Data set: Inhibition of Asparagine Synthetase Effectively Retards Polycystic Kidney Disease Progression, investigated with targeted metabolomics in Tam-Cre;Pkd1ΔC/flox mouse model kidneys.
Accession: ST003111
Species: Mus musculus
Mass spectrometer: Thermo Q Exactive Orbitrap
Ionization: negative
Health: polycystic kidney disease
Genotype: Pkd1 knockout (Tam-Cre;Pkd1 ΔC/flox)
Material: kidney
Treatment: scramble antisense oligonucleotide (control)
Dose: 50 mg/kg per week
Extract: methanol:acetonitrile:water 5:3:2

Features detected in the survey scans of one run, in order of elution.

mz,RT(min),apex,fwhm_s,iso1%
206.943,0.55,1.4e5,2,-
160.939,0.55,1.3e5,2,-
477.141,0.55,1.3e5,2,-
594.849,0.55,1.2e5,1,-
554.908,0.55,1.2e5,1,-
338.049,0.55,1.2e5,3,-
400.826,0.55,1.1e5,2,-
859.091,0.55,1.1e5,2,-
312.953,0.55,1.0e5,2,-
247.438,0.55,9.8e4,2,-
556.902,0.55,9.1e4,1,-
303.083,0.55,7.7e4,3,-
249.935,0.55,7.6e4,2,-
274.972,0.55,7.3e4,3,-
561.908,0.55,7.1e4,2,-
348.001,0.55,7.0e4,1,-
336.628,0.55,6.8e4,2,-
306.066,0.55,7.0e5,3,-
440.962,0.55,4.4e5,2,16
203.947,0.55,4.1e5,3,-
74.025,0.55,3.7e5,8,-
78.959,0.55,3.6e5,1,-
345.905,0.55,3.4e5,2,-
240.896,0.55,2.8e5,2,-
241.002,0.55,1.8e5,3,-
210.992,0.55,1.7e5,2,-
338.989,0.55,1.5e5,4,-
406.992,0.55,1.5e5,2,-
152.986,0.55,1.5e5,2,-
272.934,0.55,1.4e5,2,-
210.034,0.55,1.4e5,4,-
242.891,0.55,1.3e5,2,-
630.993,0.55,1.3e5,2,-
765.032,0.55,1.3e5,2,55
158.939,0.55,1.2e5,2,-
405.994,0.55,1.2e5,2,-
380.961,0.55,1.2e5,2,-
348.900,0.55,1.2e5,2,-
67.905,0.55,1.2e5,3,-
482.961,0.55,1.2e5,3,-
